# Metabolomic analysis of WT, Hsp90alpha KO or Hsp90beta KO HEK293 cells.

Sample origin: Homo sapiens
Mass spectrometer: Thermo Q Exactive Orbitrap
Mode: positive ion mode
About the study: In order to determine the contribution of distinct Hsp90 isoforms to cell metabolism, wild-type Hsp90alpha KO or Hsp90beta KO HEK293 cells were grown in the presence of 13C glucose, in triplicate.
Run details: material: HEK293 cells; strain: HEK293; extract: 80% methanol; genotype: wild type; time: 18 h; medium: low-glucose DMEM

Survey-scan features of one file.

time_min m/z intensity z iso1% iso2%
10.68 708.079 9.4e4 - - -
10.68 197.165 8.6e4 - - -
10.68 84.081 8.5e4 - - -
10.68 78.786 6.6e4 - - -
10.68 313.142 6.6e4 - - -
10.68 233.060 5.5e4 - - -
10.68 209.987 5.2e4 - - -
10.68 686.599 5.0e4 - - -
10.68 377.145 4.9e4 - - -
10.68 149.023 4.8e4 - - -
10.68 279.166 4.6e4 - - -
10.70 320.091 3.5e5 - - -
10.70 126.055 2.8e5 - - -
10.70 315.168 2.3e5 - - -
10.70 353.105 1.8e5 - - -
10.70 345.126 1.8e5 - - -
10.70 315.165 1.7e5 - - -
10.70 336.128 1.6e5 - - -
10.70 350.101 1.4e5 - - -
10.70 280.110 1.4e5 - - -
10.70 286.159 1.4e5 - - -
10.70 194.084 1.3e5 - - -
10.70 174.067 1.3e5 - - -
10.70 273.108 1.2e5 - - -
10.70 189.087 1.0e5 - - -
10.70 107.047 1.0e5 - - -
10.70 404.161 9.2e4 - - -
10.70 175.119 7.7e4 - - -
10.70 99.055 6.5e4 - - -
10.70 166.053 5.9e4 - - -
10.70 259.131 5.7e4 - - -
10.70 139.086 5.5e4 - - -
10.70 171.095 5.3e4 - - -
10.70 280.139 5.2e4 - - -
10.70 130.097 5.0e4 - - -
10.70 306.075 4.9e4 - - -
10.70 142.086 4.4e4 - - -
10.70 373.322 4.4e4 - - -
10.70 245.044 4.2e4 - - -
10.70 213.142 4.2e4 - - -
10.72 284.080 2.5e5 - - -
10.72 164.092 2.3e5 - - -
10.72 307.059 2.0e5 - - -
10.72 347.085 1.6e5 - - -
10.72 329.005 1.5e5 - - -
10.72 451.239 1.3e5 - - -
10.72 290.065 1.3e5 - - -
10.72 144.066 1.2e5 - - -
10.72 177.100 1.1e5 - - -
10.72 190.107 1.1e5 - - -
10.72 233.113 1.1e5 - - -
10.72 359.192 9.1e4 - - -
10.72 144.138 7.6e4 - - -
10.72 141.066 7.5e4 - - -
10.72 404.056 6.8e4 - - -
10.72 253.079 5.8e4 - - -
10.74 240.117 2.1e5 - - -
10.74 277.096 1.6e5 - - -
10.74 473.119 1.6e5 - - -
10.74 342.073 1.3e5 - - -
10.74 138.055 1.1e5 - - -
10.74 389.177 1.0e5 - - -
10.74 234.077 8.9e4 - - -
10.74 527.158 8.2e4 - - -
10.74 301.134 7.8e4 - - -
10.74 318.158 7.2e4 - - -
10.74 214.059 7.1e4 - - -
10.74 259.190 5.5e4 - - -
10.76 294.061 2.8e5 - - -
10.76 204.086 2.0e5 - - -
10.76 106.053 1.3e5 - - -
10.76 280.096 1.3e5 - - -
10.76 200.103 1.0e5 - - -
10.76 329.041 1.0e5 - - -
10.76 222.107 6.5e4 - - -
10.76 143.082 6.0e4 - - -
10.76 133.097 5.1e4 - - -
10.78 208.091 2.9e5 - - -
10.78 370.052 1.8e5 - - -
10.78 202.071 1.7e5 - - -
10.78 265.091 1.6e5 - - -
10.78 282.068 1.5e5 - - -
10.78 202.180 1.4e5 - - -
10.78 268.102 1.3e5 - - -
10.78 330.073 1.2e5 - - -
10.78 150.058 1.1e5 - - -
10.78 113.071 1.0e5 - - -
10.78 276.048 7.2e4 - - -
10.78 136.112 7.1e4 - - -
10.78 193.144 6.5e4 - - -
10.80 461.166 3.3e5 - - -
10.80 274.122 3.2e5 - - -
10.80 331.069 2.8e5 - - -
10.80 483.148 2.4e5 - - -
10.80 251.069 1.5e5 - - -
10.80 455.145 1.3e5 - - -
10.80 309.088 1.2e5 - - -
10.80 514.177 1.1e5 - - -
10.80 264.047 1.0e5 - - -
10.82 297.588 3.6e5 - - -
10.82 847.181 3.2e5 1 38 -
10.82 492.195 2.2e5 - - -
10.82 553.118 2.2e5 - - -
10.82 359.169 2.0e5 - - -
10.82 498.215 1.9e5 - - -
10.82 477.161 1.3e5 - - -
10.82 443.139 1.2e5 - - -
10.84 379.118 2.9e5 - - -
10.84 294.579 2.3e5 - - -
10.84 803.797 2.2e5 - - -
10.84 736.184 1.8e5 - - -
10.84 163.091 1.7e5 - - -
10.84 676.958 1.5e5 - - -
10.86 187.080 3.6e5 - - -
10.86 714.201 2.7e5 - - -
10.86 652.728 2.1e5 - - -
10.88 572.187 3.3e5 - - -
10.88 535.149 2.8e5 - - -
10.88 352.083 2.0e5 - - -
10.88 100.356 1.9e5 - - -
10.88 130.722 1.6e5 - - -
10.88 71.072 9.0e4 - - -
10.90 145.639 3.4e5 - - -
10.90 184.138 3.2e5 - - -
10.90 184.019 3.1e5 - - -
10.90 367.177 2.9e5 - - -
10.90 100.357 2.5e5 - - -
10.90 803.761 2.5e5 - - -
10.90 130.725 2.4e5 - - -
10.90 186.073 2.1e5 - - -
10.90 104.106 2.0e5 - - -
10.90 84.200 2.0e5 - - -
10.90 163.083 9.8e4 - - -
10.90 263.990 9.7e4 - - -
10.90 80.973 6.2e4 - - -
10.92 135.001 3.7e5 - - -
10.92 242.126 3.5e5 - - -
10.92 294.095 3.1e5 - - -
10.92 561.195 3.0e5 - - -
10.92 92.136 8.5e4 - - -
10.93 703.748 1.6e5 - - -
10.95 857.288 3.1e5 - - -
10.95 795.281 2.6e5 - - -
10.95 265.715 2.5e5 - - -
10.95 104.107 2.3e5 - - -
10.95 73.377 2.1e5 - - -
10.95 238.523 9.4e4 - - -
10.95 128.107 6.2e4 - - -
10.97 84.205 2.5e5 - - -
10.97 80.973 1.1e5 - - -
10.97 140.011 9.2e4 - - -
10.99 540.003 2.6e5 - - -
10.99 919.298 2.0e5 - - -
11.01 827.764 1.9e5 2 110 -
11.01 522.174 1.0e5 - - -
11.03 184.107 2.9e5 - - -
11.03 151.354 1.8e5 - - -
11.03 130.179 1.6e5 - - -
11.03 183.733 1.5e5 - - -
11.05 122.256 1.9e5 - - -
11.05 981.304 1.9e5 - - -
11.05 72.081 8.0e4 - - -
11.05 404.236 6.6e4 - - -
11.05 138.091 6.2e4 - - -
11.07 493.151 2.6e5 - - -
11.07 184.009 1.9e5 - - -
11.09 166.086 2.2e5 - - -
11.09 76.021 2.2e5 - - -
11.09 162.022 1.8e5 - - -
11.11 493.163 2.5e5 - - -
11.11 889.772 2.4e5 2 56 -
11.11 122.257 2.2e5 - - -
11.11 696.203 1.2e5 - - -
11.11 430.185 6.9e4 - - -
11.11 77.270 5.3e4 - - -
11.11 230.139 5.1e4 - - -
11.13 77.021 2.2e5 - - -
11.13 952.283 6.8e4 - - -
11.15 463.125 2.7e5 - - -
11.15 86.096 2.0e5 - - -
11.15 327.008 1.5e5 - - -
11.15 76.020 8.9e4 - - -
11.17 637.156 3.1e5 - - -
11.17 235.022 2.3e5 - - -
11.17 922.256 1.6e5 - - -
11.17 291.064 1.4e5 - - -
11.17 186.052 1.4e5 - - -
11.17 77.318 1.2e5 - - -
11.17 123.100 1.1e5 - - -
11.17 820.221 9.4e4 - - -
11.17 369.118 6.3e4 - - -
11.19 130.044 2.0e5 - - -
11.19 399.144 1.3e5 - - -
11.19 134.062 1.3e5 - - -
11.19 356.249 5.3e4 - - -
11.21 153.077 3.1e5 - - -
11.21 150.072 2.0e5 - - -
11.21 331.126 1.5e5 - - -
11.21 101.071 1.1e5 - - -
11.23 252.107 2.9e5 - - -
